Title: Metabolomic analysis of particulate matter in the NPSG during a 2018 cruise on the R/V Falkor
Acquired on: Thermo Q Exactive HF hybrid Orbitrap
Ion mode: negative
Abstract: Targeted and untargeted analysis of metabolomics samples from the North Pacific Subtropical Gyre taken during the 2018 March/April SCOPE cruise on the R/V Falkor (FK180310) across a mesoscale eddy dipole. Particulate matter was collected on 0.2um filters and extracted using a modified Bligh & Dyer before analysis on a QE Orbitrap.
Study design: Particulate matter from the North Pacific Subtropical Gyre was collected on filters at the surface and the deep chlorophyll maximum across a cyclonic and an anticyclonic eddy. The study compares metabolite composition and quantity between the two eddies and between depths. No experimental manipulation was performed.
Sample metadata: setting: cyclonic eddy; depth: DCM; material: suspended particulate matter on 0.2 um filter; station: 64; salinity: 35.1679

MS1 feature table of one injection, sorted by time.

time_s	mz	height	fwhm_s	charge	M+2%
821	262.903	1.7e5	14	-	-
822	60.870	5.6e5	10	-	-
822	112.985	1.3e5	19	-	-
825	147.029	2.3e5	14	-	-
826	61.027	3.0e5	33	-	-
826	60.975	2.0e5	18	-	-
826	171.138	1.2e5	27	-	-
827	346.872	2.3e5	18	-	-
827	154.913	1.3e5	7	-	-
828	336.847	5.7e5	4	-	-
828	87.008	5.2e5	31	-	-
828	339.904	3.4e5	31	-	-
828	192.910	3.3e5	5	-	-
829	185.154	1.2e5	7	-	-
830	60.869	5.2e5	6	-	-
830	149.008	1.3e5	14	-	-
831	61.017	5.2e5	5	-	-
832	133.051	3.3e5	10	-	-
832	159.066	3.1e5	13	-	-
832	199.170	3.0e5	134	-	-
832	277.130	1.9e5	52	-	-
833	96.008	1.1e5	7	-	-
834	219.087	1.5e5	9	-	-
834	171.102	1.3e5	36	-	-
835	289.130	1.5e5	10	-	-
836	60.957	2.9e5	25	-	-
836	129.018	2.1e5	68	-	-
836	196.885	1.5e5	12	-	-
836	210.908	1.7e5	21	-	-
836	103.003	1.4e5	10	-	-
837	60.870	4.6e5	12	-	-
837	85.028	1.8e5	65	-	-
837	144.056	1.7e5	10	-	-
837	189.040	1.6e5	17	-	-
837	201.077	1.3e5	17	-	-
838	134.035	6.7e5	5	-	-
838	122.035	6.5e5	5	-	-
838	120.056	6.3e5	5	-	-
838	130.040	6.1e5	5	-	-
838	163.062	6.0e5	5	-	-
